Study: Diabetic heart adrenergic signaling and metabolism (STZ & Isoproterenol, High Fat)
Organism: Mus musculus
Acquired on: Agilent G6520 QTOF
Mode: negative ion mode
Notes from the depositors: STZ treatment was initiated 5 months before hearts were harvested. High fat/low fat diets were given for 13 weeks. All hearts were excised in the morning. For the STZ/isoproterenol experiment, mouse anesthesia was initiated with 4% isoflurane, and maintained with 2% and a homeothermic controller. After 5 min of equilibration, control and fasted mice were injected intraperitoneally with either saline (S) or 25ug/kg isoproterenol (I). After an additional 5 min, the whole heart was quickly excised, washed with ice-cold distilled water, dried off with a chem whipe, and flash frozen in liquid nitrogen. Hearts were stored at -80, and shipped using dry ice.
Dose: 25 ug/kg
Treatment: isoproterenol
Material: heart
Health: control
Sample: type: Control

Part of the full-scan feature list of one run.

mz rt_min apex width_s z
210.988 14.67 1.2e3 9 -
232.910 14.69 1.1e3 22 -
342.807 14.74 7.9e2 23 -
154.933 14.79 3.1e3 52 -
204.901 14.82 2.4e3 95 -
248.960 14.82 8.4e2 32 -
198.940 14.85 1.0e3 20 -
959.938 14.89 1.2e3 59 -
789.493 14.89 1.0e3 20 -
278.832 14.92 8.9e2 7 -
245.073 14.94 3.8e3 11 1
249.020 14.94 9.4e2 14 -
399.013 14.95 1.8e3 13 1
828.959 14.99 1.3e3 370 -
261.001 15.00 9.9e2 8 -
232.908 15.02 1.8e3 20 -
258.905 15.02 1.0e3 33 -
276.975 15.04 1.7e3 11 -
515.255 15.05 8.3e2 14 -
154.928 15.09 3.5e3 18 -
282.238 15.12 8.1e2 48 -
207.057 15.15 1.8e3 206 -
443.113 15.17 9.0e2 83 -
176.033 15.18 8.0e2 10 -
198.941 15.20 1.0e3 6 -
938.967 15.20 8.0e2 120 -
503.252 15.25 1.1e3 26 -
488.262 15.28 8.3e2 9 -
122.959 15.30 1.3e3 81 -
271.090 15.30 1.0e3 10 -
272.043 15.32 1.8e3 10 -
180.941 15.32 9.9e2 19 -
290.098 15.32 8.0e2 10 -
327.050 15.33 1.5e3 6 -
482.988 15.37 2.6e3 12 1
467.014 15.37 1.7e3 12 -
515.264 15.37 1.2e3 61 -
991.915 15.37 8.6e2 97 -
311.080 15.37 8.0e2 12 -
434.275 15.38 8.4e2 43 -
387.098 15.42 3.7e3 11 -
461.255 15.42 1.2e3 32 -
280.222 15.42 1.1e3 50 -
425.058 15.42 9.4e2 12 -
388.109 15.43 1.2e3 12 -
503.252 15.50 1.1e3 94 -
146.035 15.53 9.1e2 22 -
581.342 15.53 8.6e2 24 1
449.266 15.55 9.3e2 28 -
210.913 15.55 8.2e2 9 -
463.248 15.57 9.5e2 40 -
444.220 15.58 8.1e2 33 -
347.075 15.58 8.1e2 24 -
489.255 15.60 1.7e3 88 -
488.259 15.60 1.3e3 30 -
388.114 15.60 1.0e3 19 -
122.972 15.62 2.2e3 14 -
470.236 15.62 1.5e3 74 1
501.242 15.62 8.9e2 29 -
96.962 15.63 2.6e3 17 -
242.066 15.63 2.1e3 18 -
346.018 15.63 1.1e3 23 -
95.955 15.63 9.7e2 20 -
256.223 15.63 9.6e2 85 -
288.049 15.65 1.1e3 7 -
513.273 15.65 1.0e3 84 -
145.050 15.65 8.3e2 45 -
272.075 15.67 3.3e3 30 -
182.047 15.67 2.8e3 21 1
329.062 15.67 9.6e2 13 -
244.044 15.67 8.8e2 22 -
152.003 15.68 8.1e2 10 -
78.953 15.72 1.8e3 17 -
345.071 15.72 1.6e3 107 -
274.040 15.72 1.2e3 23 -
461.253 15.73 1.4e3 75 1
143.037 15.73 9.5e2 27 -
517.255 15.73 8.7e2 57 -
198.940 15.75 1.0e3 6 -
472.232 15.75 9.0e2 113 -
167.026 15.77 9.8e2 19 -
365.999 15.78 8.6e2 24 -
938.968 15.78 8.5e2 50 -
210.916 15.80 1.1e3 37 -
255.061 15.82 1.4e3 20 -
249.023 15.88 1.0e3 6 -
581.344 15.91 8.1e2 34 -
116.952 15.93 1.2e3 7 -
449.271 15.95 1.1e3 57 -
194.899 15.98 9.7e2 9 -
248.960 16.00 7.9e2 37 -
233.911 16.03 1.2e3 18 -
247.027 16.06 1.8e3 9 -
714.138 16.10 1.6e3 15 1
515.266 16.10 9.4e2 22 -
112.043 16.10 8.4e2 5 -
274.040 16.11 1.4e3 55 -
488.260 16.11 9.7e2 33 -
249.023 16.11 9.3e2 21 -
347.071 16.11 8.1e2 15 -
501.243 16.15 8.4e2 45 -
282.237 16.18 8.7e2 60 -
487.261 16.20 2.5e3 268 -
916.434 16.20 1.2e3 10 2
470.236 16.20 1.1e3 65 -
78.953 16.21 2.1e3 13 -
141.007 16.21 1.0e3 36 -
194.897 16.23 1.1e3 9 -
327.004 16.23 8.7e2 20 -
177.956 16.23 8.6e2 15 -
247.028 16.25 1.8e3 143 -
116.949 16.25 1.3e3 41 -
197.956 16.25 1.0e3 14 -
161.983 16.26 1.1e3 14 -
174.944 16.28 1.0e3 79 -
280.219 16.28 8.4e2 7 -
194.895 16.30 1.4e3 12 -
327.008 16.30 8.3e2 28 -
210.919 16.31 1.5e3 18 -
174.942 16.33 8.5e2 7 -
249.018 16.35 9.4e2 14 -
196.894 16.41 1.0e3 23 -
173.946 16.41 1.0e3 40 -
513.273 16.43 8.8e2 75 -
325.008 16.46 1.9e3 95 1
272.074 16.46 9.2e2 28 -
434.276 16.51 8.8e2 74 -
344.013 16.53 1.2e3 8 -
327.009 16.54 9.3e2 8 -
715.136 16.59 9.9e2 9 -
488.259 16.61 8.6e2 16 -
603.936 16.63 1.3e3 181 -
714.137 16.64 2.2e3 17 -
807.960 16.66 2.1e3 690 -
328.042 16.66 8.8e2 11 -
194.896 16.68 1.3e3 4 -
116.953 16.68 1.2e3 10 -
959.939 16.68 1.1e3 247 -
248.958 16.71 7.9e2 61 -
489.251 16.73 1.5e3 10 -
461.250 16.74 1.6e3 17 -
938.964 16.76 9.4e2 72 -
515.268 16.79 8.7e2 13 -
501.246 16.81 8.9e2 8 -
463.251 16.86 1.1e3 23 -
249.022 16.86 9.1e2 17 -
1112.946 16.88 9.7e2 263 -
515.260 16.88 8.3e2 5 -
327.006 16.88 8.0e2 13 -
194.898 16.91 1.5e3 36 -
449.266 16.91 9.8e2 17 -
156.933 16.94 1.1e3 79 -
435.262 16.98 8.4e2 28 -
256.224 17.01 7.9e2 10 -
116.949 17.03 1.5e3 24 -
503.246 17.06 8.3e2 16 -
408.262 17.06 8.0e2 34 -
220.874 17.08 1.0e3 33 -
515.266 17.08 9.1e2 15 -
280.221 17.09 1.0e3 112 -
134.885 17.16 1.2e3 61 -
214.900 17.16 1.1e3 12 -
325.005 17.17 1.5e3 10 -
327.005 17.17 1.0e3 44 -
488.256 17.17 9.1e2 19 -
210.916 17.22 1.9e3 8 -
434.277 17.22 9.7e2 29 -
141.006 17.24 7.9e2 55 -
156.934 17.26 1.3e3 38 -
116.949 17.32 1.3e3 16 -
307.064 17.36 1.1e3 15 -
268.888 17.36 8.8e2 11 -
463.251 17.36 7.9e2 23 -
473.249 17.37 8.3e2 13 -
325.007 17.39 1.6e3 87 -
435.261 17.46 8.8e2 29 -
489.260 17.47 1.2e3 8 -
959.929 17.47 8.1e2 8 -
287.896 17.49 1.2e3 43 -
449.269 17.49 1.2e3 227 -
282.236 17.51 9.8e2 36 -
488.258 17.51 8.5e2 41 -
336.880 17.51 8.1e2 30 -
134.887 17.52 1.1e3 9 -
1112.947 17.52 1.0e3 184 -
503.252 17.52 9.2e2 124 -
248.958 17.57 8.1e2 31 -
390.234 17.59 9.9e2 65 -
247.027 17.62 1.5e3 52 -
174.944 17.67 1.3e3 51 -
434.276 17.67 1.2e3 78 -
116.946 17.69 1.3e3 27 -
173.948 17.69 1.0e3 16 -
257.908 17.74 8.8e2 12 -
461.252 17.76 1.8e3 60 -
307.066 17.76 9.3e2 11 -
489.256 17.77 1.5e3 117 -
433.276 17.80 3.4e3 241 -
116.949 17.85 1.3e3 22 -
447.253 17.89 1.1e3 195 1
